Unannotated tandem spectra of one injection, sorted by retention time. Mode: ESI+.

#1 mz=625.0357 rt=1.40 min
125.9893[13],
248.9777[11],
289.9424[20],
331.9546[25],
351.9608[17],
393.9711[38],
395.9736[11],
413.9800[11],
415.9711[23],
455.9882[29],
475.9950[44],
476.9938[11],
477.9889[50],
540.0062[153],
541.0062[25],
558.0148[40],
622.0285[999],
623.0293[246]

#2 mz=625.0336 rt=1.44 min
125.9889[17],
289.9386[17],
331.9477[21],
351.9595[14],
393.9658[68],
413.9761[20],
415.9691[14],
455.9877[29],
457.9772[16],
475.9888[31],
477.9858[78],
540.0012[140],
541.0040[31],
558.0089[38],
621.8019[12],
621.8612[16],
622.0261[999],
623.0281[297]

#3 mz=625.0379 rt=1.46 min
289.9403[20],
331.9446[20],
351.9576[11],
393.9660[41],
413.9733[24],
415.9639[16],
455.9828[40],
457.9793[17],
475.9859[35],
477.9803[58],
478.9808[14],
539.9981[126],
541.0047[40],
558.0071[46],
622.0225[999],
623.0243[314]

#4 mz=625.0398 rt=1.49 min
311.9473[10],
329.9568[10],
331.9506[12],
351.9584[15],
393.9710[28],
413.9685[25],
415.9705[24],
455.9875[32],
475.9914[37],
477.9843[55],
540.0053[123],
541.0118[27],
558.0138[46],
622.0259[999],
623.0286[260]

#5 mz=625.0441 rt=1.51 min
204.9719[12],
247.9316[12],
269.9381[11],
291.9399[13],
331.9532[23],
351.9557[16],
393.9680[31],
413.9798[20],
415.9703[33],
455.9860[44],
475.9903[35],
477.9875[48],
540.0031[120],
541.0098[30],
558.0101[47],
559.0143[14],
622.0278[999],
623.0282[290]

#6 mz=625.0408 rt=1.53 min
125.9904[14],
287.9475[11],
289.9404[13],
331.9560[11],
333.9465[13],
353.9545[14],
393.9687[30],
413.9736[14],
415.9753[22],
455.9890[30],
475.9917[30],
477.9897[52],
540.0073[117],
541.0079[24],
558.0165[47],
621.9042[19],
622.0310[999],
623.0357[297]

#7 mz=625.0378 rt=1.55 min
289.9403[19],
309.9508[12],
311.9448[10],
331.9565[12],
393.9686[39],
413.9739[26],
415.9689[25],
455.9891[33],
475.9943[36],
477.9907[48],
540.0040[150],
541.0056[24],
558.0184[60],
622.0303[999],
623.0328[276]

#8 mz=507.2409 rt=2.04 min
86.0948[89],
129.0678[123],
157.0619[129],
173.1280[999],
174.1308[74],
185.0674[191],
201.0927[64],
202.0792[157],
202.1269[87],
203.0656[202],
203.0933[87],
220.0968[94],
227.0468[60],
272.0790[126],
277.0556[58],
289.1171[79],
290.1028[78],
307.1241[58]

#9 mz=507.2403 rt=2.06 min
115.0505[101],
116.0251[72],
116.0357[109],
140.0393[73],
157.0646[69],
167.0433[66],
173.1268[999],
174.0856[105],
175.1386[72],
186.0341[123],
201.1321[206],
202.0801[409],
203.0643[200],
225.0540[68],
240.1318[116],
273.0694[77],
289.1152[108],
316.0540[65]

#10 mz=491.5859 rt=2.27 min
97.0242[81],
112.0489[364],
136.0616[999],
137.0664[143],
179.0474[108],
193.0453[92],
201.1277[80],
216.1349[54],
339.0079[60],
348.0659[108],
349.0727[70],
419.1034[56],
444.1015[63]

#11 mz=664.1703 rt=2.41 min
177.0332[156],
184.0958[89],
231.0438[94],
254.0578[73],
259.1103[77],
293.0974[388],
295.0924[71],
437.1520[999],
438.1580[158],
439.1566[103],
491.1647[87],
535.1312[111],
548.1789[98],
566.1942[732],
567.1960[191],
568.2045[107],
622.0231[123],
664.1725[201]

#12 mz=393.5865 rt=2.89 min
99.0439[54],
136.0620[999],
137.0638[54],
198.0688[36],
214.0716[40],
214.0904[60],
216.0745[68],
224.1274[38],
232.0804[43],
243.0878[137],
254.1208[57],
341.1265[114],
342.1330[51],
348.0727[105],
349.0802[39],
351.0732[39],
359.1388[107],
377.1421[37]

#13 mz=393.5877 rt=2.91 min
136.0621[999],
137.0688[46],
160.0633[26],
172.0864[62],
173.0677[34],
198.1007[27],
210.0990[46],
213.1265[27],
243.0899[102],
244.1094[42],
274.0766[33],
278.0746[28],
280.1197[29],
326.0282[26],
331.0671[32],
341.1182[121],
348.1059[30],
359.1465[37]

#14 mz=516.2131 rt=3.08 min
85.0290[17],
97.0209[14],
116.0143[17],
131.0853[16],
136.0726[17],
141.1011[34],
157.0402[23],
173.1271[23],
187.0525[18],
187.1072[999],
188.1129[85],
203.0466[130],
204.0452[27],
231.0415[199],
232.0429[37],
271.1449[15],
302.1183[15],
325.1738[14]

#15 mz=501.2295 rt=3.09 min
85.0276[59],
88.0368[73],
127.0438[58],
129.1001[309],
133.0582[57],
151.0915[79],
157.0982[154],
185.0881[245],
195.0786[93],
196.0690[73],
213.0873[529],
221.0404[73],
225.0968[60],
230.1156[999],
231.1190[199],
268.0895[76],
268.1144[74],
310.1029[147]

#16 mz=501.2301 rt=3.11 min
129.1015[276],
130.1117[64],
133.0587[86],
136.0650[41],
157.0958[167],
167.0777[49],
185.0925[261],
186.0966[38],
195.0744[75],
196.0607[40],
197.0895[41],
213.0868[376],
214.0880[51],
230.1107[999],
231.1100[40],
268.0960[75],
310.1005[44],
346.1483[42]

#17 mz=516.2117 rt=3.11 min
116.0696[47],
136.0624[42],
159.0853[49],
187.1074[999],
188.1076[119],
203.0434[113],
204.0553[65],
217.0928[44],
231.0430[173],
331.0080[35]

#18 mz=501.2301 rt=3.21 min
151.0495[67],
167.0824[56],
169.0430[86],
182.1287[85],
183.1141[128],
185.0949[111],
187.1069[999],
197.0132[57],
197.0378[209],
200.1407[59],
203.0999[103],
213.0881[88],
214.0804[63],
215.0536[68],
230.1167[207],
241.0819[107],
259.0907[59],
268.1095[60]

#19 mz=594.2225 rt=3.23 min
136.0761[89],
141.0443[21],
151.0497[42],
169.0423[117],
197.0381[252],
198.0379[42],
199.1100[88],
215.0493[43],
217.1182[999],
218.1223[79],
286.1130[19],
314.1059[18],
332.1021[81],
333.1101[17],
360.0956[51],
361.0950[25],
512.2170[25],
576.1913[19]

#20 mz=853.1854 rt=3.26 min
145.0652[80],
177.0333[93],
204.0854[63],
217.1001[60],
231.0497[87],
256.0835[71],
297.9958[53],
298.0510[999],
299.0539[129],
300.0484[104],
308.0962[103],
352.0652[69],
427.0135[71],
427.0957[993],
428.0942[272],
429.0997[92],
430.0989[58],
511.0206[55]

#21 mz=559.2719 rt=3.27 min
123.0437[60],
130.0535[137],
131.0784[105],
147.0766[587],
159.0757[138],
159.1121[337],
181.0971[166],
187.1070[500],
195.0713[66],
199.1023[89],
209.0908[180],
214.1131[60],
227.0983[99],
244.1281[999],
245.0809[65],
245.1292[265],
301.1042[61],
338.1572[65]

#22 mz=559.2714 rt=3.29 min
115.0934[39],
130.0470[74],
147.0770[533],
148.0769[42],
155.0429[43],
159.1136[504],
181.0966[95],
187.1088[191],
209.0923[147],
215.1231[37],
227.1033[126],
243.1125[42],
244.0529[38],
244.1283[999],
245.1315[198],
256.0922[42],
293.1930[51],
329.2043[54]

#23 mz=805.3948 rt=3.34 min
244.1307[999],
272.1660[72],
287.1347[83],
338.1348[89],
382.2004[76],
400.2234[83],
413.1645[191],
442.2191[113],
498.2534[84],
508.2377[126],
509.2381[74],
527.2461[73],
544.2505[80],
643.3416[86],
685.3726[106],
751.3655[89],
769.3701[102],
805.3857[102]

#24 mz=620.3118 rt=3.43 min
187.1087[76],
289.9458[44],
329.9582[53],
331.9526[94],
333.9453[60],
351.9593[86],
393.9720[136],
395.9681[54],
413.9752[118],
415.9734[117],
455.9873[165],
457.9859[64],
475.9988[208],
477.9882[390],
478.9896[48],
540.0071[999],
541.0092[94],
558.0139[193]

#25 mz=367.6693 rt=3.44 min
84.0438[153],
128.1084[87],
130.0480[70],
136.0370[87],
159.0778[130],
173.1277[999],
174.1289[96],
181.0589[69],
187.0670[99],
198.0864[110],
201.1241[213],
202.1263[90],
227.0601[155],
228.1004[104],
244.0907[121],
268.0920[93],
274.0844[66],
278.0744[98]

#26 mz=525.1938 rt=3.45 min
127.0507[212],
136.0752[999],
137.0809[92],
144.0781[101],
155.0437[139],
172.0712[308],
184.0669[175],
193.0979[501],
194.0584[84],
212.0651[160],
221.0935[125],
229.0929[260],
272.1026[96],
290.1109[336],
297.1101[81],
312.0986[113],
329.1265[159],
347.1310[464]

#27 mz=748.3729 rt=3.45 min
143.1145[93],
187.1073[999],
188.1113[181],
280.0911[90],
287.1290[115],
312.1306[105],
329.1465[140],
372.2134[102],
395.1537[103],
396.1366[98],
413.1683[123],
414.2264[110],
442.2361[166],
508.2497[131],
562.2797[115],
586.3123[153],
587.3337[143],
748.3705[92]

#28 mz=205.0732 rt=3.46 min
84.0444[183],
88.0223[374],
90.0143[116],
96.0540[57],
98.0570[69],
100.0208[75],
108.0423[71],
114.0373[325],
116.0193[93],
129.0506[183],
130.0522[90],
134.0255[214],
136.0343[62],
141.0499[71],
142.0322[999],
143.0342[81],
144.0135[170],
162.0247[144]

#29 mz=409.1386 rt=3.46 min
83.0592[41],
84.0422[41],
88.0222[278],
112.0404[41],
129.0640[102],
130.0490[87],
134.0037[45],
134.0259[999],
135.0311[50],
153.0591[54],
160.0411[226],
179.0492[88],
181.0569[125],
199.0708[226],
217.0583[76],
233.0600[72],
289.0822[43],
334.1011[90]

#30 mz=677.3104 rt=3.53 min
101.0701[456],
173.1268[999],
174.1285[112],
201.1233[445],
216.0962[245],
218.1496[124],
226.0805[109],
227.0641[260],
244.0912[327],
331.1214[215],
332.1111[131],
358.1340[122],
359.1289[105],
442.1584[178],
444.2070[125],
459.1866[148],
460.1787[206],
477.1923[120]

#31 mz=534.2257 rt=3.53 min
126.0237[309],
134.0440[441],
136.0761[999],
137.0750[188],
193.0988[311],
205.0832[188],
221.0965[139],
228.1339[285],
297.1081[179],
306.1322[415],
335.2356[204],
347.1363[192],
444.1733[191],
460.2509[199],
478.2342[125],
478.2718[169],
496.2792[250],
515.2563[154]

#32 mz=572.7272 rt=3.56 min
126.0234[288],
130.0493[581],
177.0349[222],
208.0649[197],
231.0407[463],
235.0260[142],
335.2288[190],
353.2511[171],
355.0714[999],
357.0699[182],
409.0837[359],
460.2500[376],
478.2732[382],
484.1207[258],
485.1179[270],
486.1089[145],
496.2704[367],
538.1305[241]

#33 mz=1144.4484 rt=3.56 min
231.0442[22],
298.0521[19],
355.0773[63],
427.0981[28],
484.1158[132],
486.1192[25],
499.1152[19],
556.1342[78],
557.1467[39],
558.1442[32],
595.1502[20],
613.0735[59],
613.1589[999],
614.1628[267],
615.1603[99],
616.1651[45],
677.3130[17],
1067.4362[15]

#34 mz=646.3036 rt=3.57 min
185.0957[89],
196.1452[210],
197.1293[336],
203.1010[999],
204.1049[102],
213.0862[100],
214.1185[143],
214.1528[434],
215.1555[122],
231.0443[112],
242.1510[189],
318.1285[164],
329.1752[96],
426.1966[345],
427.1997[105],
444.2050[191],
628.2917[107],
646.2962[119]

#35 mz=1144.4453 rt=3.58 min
298.0396[16],
355.0662[19],
427.0994[27],
484.1111[98],
485.1240[41],
486.1225[20],
499.1089[36],
538.1577[20],
556.1346[53],
557.1456[21],
613.0501[29],
613.1580[999],
614.1672[240],
615.1564[185],
616.1532[63],
742.2026[22],
1067.4325[19],
1144.4309[31]

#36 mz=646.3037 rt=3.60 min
185.0905[72],
196.1458[138],
197.1275[311],
203.0725[101],
203.1016[999],
204.1051[125],
214.1554[327],
215.1596[93],
224.1395[81],
225.1241[157],
242.1505[188],
312.1515[81],
318.1274[94],
329.1807[60],
426.1978[263],
427.1974[134],
444.2080[141],
646.3096[70]

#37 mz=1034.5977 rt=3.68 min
126.0219[23],
337.2519[18],
355.2627[18],
462.2677[179],
463.2721[56],
464.2702[17],
480.2787[999],
481.2822[302],
482.2807[94],
483.2822[24],
498.2892[216],
499.2934[71],
500.2900[20],
516.2997[84],
517.3029[26],
1031.5940[84],
1032.5968[59],
1034.5992[12]

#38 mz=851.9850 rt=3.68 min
110.0712[55],
156.0767[999],
157.0798[96],
166.0870[220],
462.2705[51],
463.2735[14],
480.2017[19],
480.2814[406],
481.2805[103],
482.2874[31],
498.2899[135],
499.2950[29],
516.3010[89],
517.3009[22],
519.3029[17],
671.3727[54],
672.3892[18],
681.3821[84]

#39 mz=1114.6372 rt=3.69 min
120.0812[29],
156.0781[46],
166.0866[327],
480.2801[221],
481.2851[73],
482.2851[29],
498.2873[89],
516.2976[99],
517.2994[39],
518.2897[25],
681.3793[999],
682.3844[384],
683.3780[113],
684.3836[57],
1031.5963[305],
1032.5973[238],
1033.5975[116],
1034.6121[30]

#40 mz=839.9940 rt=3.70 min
115.0870[29],
116.0704[136],
133.0657[18],
133.0976[999],
134.0986[58],
462.2719[79],
480.2797[573],
481.2347[20],
481.2853[159],
482.2823[54],
498.2890[156],
499.2932[53],
500.3026[23],
516.3004[82],
518.2990[17],
648.3895[255],
649.3943[86],
650.3906[32]

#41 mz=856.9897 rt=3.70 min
120.0809[83],
126.0250[21],
166.0871[999],
167.0895[110],
168.0975[22],
462.2671[124],
463.2768[19],
480.2800[779],
481.2827[221],
482.2841[44],
498.2899[257],
499.2894[91],
500.2923[28],
516.3016[107],
517.2992[57],
681.3839[250],
682.3812[105],
683.3782[27]

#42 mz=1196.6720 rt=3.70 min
133.0957[54],
166.0857[99],
167.0920[61],
168.0874[58],
242.1434[57],
480.2614[131],
481.2869[75],
518.3106[75],
681.3802[999],
682.3884[606],
683.3829[184],
1031.6162[132],
1032.6008[150],
1163.7023[52]

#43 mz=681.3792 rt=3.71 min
93.0689[11],
103.0537[55],
120.0803[541],
121.0799[41],
126.0225[64],
127.0275[12],
131.0407[16],
149.0374[13],
149.0594[58],
166.0861[999],
167.0895[116],
168.0945[21],
337.2518[17],
462.2603[30],
480.2753[29],
481.2832[14]

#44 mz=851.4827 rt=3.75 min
110.0717[46],
156.0772[999],
157.0804[105],
166.0849[10],
340.0996[10],
462.2663[46],
480.2782[164],
481.2891[57],
482.2811[20],
498.2528[10],
498.2875[40],
499.3005[17],
500.2868[28],
516.3004[42],
517.2827[11],
671.3665[31]

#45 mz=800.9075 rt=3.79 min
126.0224[76],
337.2501[97],
338.2592[36],
355.2656[69],
462.2621[252],
463.2691[102],
464.2266[35],
464.2693[40],
480.1943[51],
480.2785[999],
481.2802[235],
482.2834[80],
498.2923[206],
499.2823[31],
516.1894[103],
517.1934[58],
518.1944[49],
534.1977[86]

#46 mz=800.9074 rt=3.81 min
319.2369[53],
337.2624[54],
338.2592[52],
355.2672[62],
462.2716[290],
463.2699[122],
480.2811[999],
481.2858[266],
482.2783[131],
482.3093[89],
483.2657[47],
498.2922[254],
499.2805[70],
516.1874[85],
517.1913[56],
518.1813[55],
534.2006[142],
536.2033[65]

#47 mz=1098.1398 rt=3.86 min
133.0967[425],
134.0946[69],
135.1063[44],
480.2776[344],
481.2757[167],
498.2883[61],
499.2950[65],
514.2932[48],
516.3057[114],
517.3227[46],
648.3929[999],
649.3964[510],
650.3934[209],
651.4080[71],
1031.6102[365],
1032.6023[237],
1033.5743[118],
1033.6431[88]

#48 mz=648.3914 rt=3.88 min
115.0878[313],
116.0711[872],
133.0616[51],
133.0971[999]

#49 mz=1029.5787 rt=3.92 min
126.0209[23],
337.2517[16],
355.2616[15],
462.2675[182],
463.2720[43],
464.2709[11],
480.2788[999],
481.2818[247],
482.2794[54],
496.2749[71],
497.2771[21],
498.2897[233],
499.2922[60],
500.2904[14],
516.3006[91],
517.3046[23]

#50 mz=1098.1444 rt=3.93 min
133.0975[448],
134.1007[40],
480.2814[274],
481.2817[52],
482.2897[27],
498.2904[105],
499.2971[55],
516.3015[133],
517.3033[47],
646.3740[150],
647.3825[98],
648.3925[999],
649.3967[333],
650.3954[161],
1031.5936[367],
1032.5986[283],
1033.6041[106],
1034.6101[48]

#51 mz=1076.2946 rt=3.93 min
116.0730[52],
133.0975[360],
462.2596[69],
480.2790[699],
481.2865[179],
482.2929[91],
496.2878[51],
498.2903[206],
499.2917[53],
516.3020[257],
517.3082[51],
646.3775[100],
648.3934[999],
649.3988[305],
650.3915[150],
1031.5984[638],
1032.6028[409],
1033.6099[181]

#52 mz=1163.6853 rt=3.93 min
133.0981[403],
134.0994[31],
646.3851[87],
647.3761[63],
648.2500[29],
648.3917[999],
649.4029[400],
650.3959[110],
651.4367[35],
1031.5925[79],
1032.6039[39]

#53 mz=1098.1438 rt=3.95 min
116.0707[40],
133.0971[421],
480.2785[166],
481.2856[50],
482.2936[26],
498.2935[107],
499.2917[37],
516.3016[87],
646.3760[256],
647.3779[52],
648.3899[999],
649.3947[300],
650.3938[158],
651.3975[27],
1031.5959[335],
1032.6007[217],
1033.6053[80],
1034.5801[53]

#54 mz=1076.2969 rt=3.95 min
133.0969[479],
480.2825[946],
481.2870[321],
482.2822[139],
496.2755[153],
498.2893[359],
499.2946[138],
514.2825[203],
516.2980[278],
532.2922[133],
646.3785[483],
647.3842[240],
648.3931[999],
649.3904[356],
1029.5691[134],
1031.6016[781],
1032.6091[454],
1033.5996[304]

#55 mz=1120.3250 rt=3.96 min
115.0896[81],
116.0753[75],
133.0977[881],
480.2841[163],
496.2691[150],
498.2941[185],
516.2924[169],
646.3759[659],
647.3815[239],
648.3915[999],
649.2769[73],
649.3864[344],
650.4058[153],
651.4110[78],
1030.5804[93],
1031.5918[195],
1032.5945[162],
1033.5964[85]

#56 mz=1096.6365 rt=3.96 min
133.0964[303],
480.2785[242],
481.2967[63],
496.2789[135],
498.2984[124],
514.2912[179],
515.2855[82],
516.3068[94],
646.3795[999],
647.3835[300],
648.3965[543],
649.3946[234],
650.3947[69],
1029.5743[226],
1030.5734[118],
1031.5912[301],
1032.5873[175],
1033.6049[88]

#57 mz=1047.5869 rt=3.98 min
460.2547[143],
462.2680[61],
478.2631[759],
479.2680[268],
480.2809[160],
494.2948[47],
496.2756[999],
497.2831[338],
498.2870[175],
499.2916[52],
512.2686[51],
514.2845[595],
515.2902[189],
516.2917[79],
532.2987[628],
533.3030[161],
534.3021[73],
536.3107[73]

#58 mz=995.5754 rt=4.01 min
147.1122[35],
198.1315[27],
354.1814[25],
460.2540[39],
462.2705[83],
464.2866[999],
465.2936[139],
478.2666[79],
480.2867[84],
482.2937[102],
496.2719[135],
497.2381[26],
497.2849[49],
498.2969[79],
499.2989[30],
500.2663[35],
516.3163[28],
662.4138[35]

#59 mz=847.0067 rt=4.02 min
130.0879[18],
147.1138[320],
148.1157[20],
462.2714[213],
463.2747[62],
464.2767[17],
480.2823[221],
481.2862[66],
482.2878[21],
498.2947[324],
499.2968[106],
500.2958[30],
516.3047[210],
517.3101[63],
662.4125[999],
663.4143[373],
664.4147[132],
665.4200[31]

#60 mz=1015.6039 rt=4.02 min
147.1115[50],
337.2542[65],
462.2709[999],
463.2743[339],
464.2807[170],
465.2802[38],
480.2818[818],
481.2810[234],
482.2812[100],
496.2769[24],
498.2925[829],
499.2968[260],
500.2972[96],
516.3011[428],
517.3081[97],
518.3018[45],
662.4077[59],
1015.6052[37]

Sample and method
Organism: Mus musculus
Acquired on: maXis
Sample: method: C18 reverse phase, ESI positive, maXis Impact HD; health: healthy; background: antibiotic treated (ampicillin, vancomycin, neomycin, metronidazole); extract: methanol-water (7:3); material: gall bladder; treatment: gavage of phenylalanocholic, leucocholic and tyrosocholic acid mix
Data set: Antibiotic Mice All Tissue
Tags: Antibiotics, Bile Acids, Mice tissue
Accession: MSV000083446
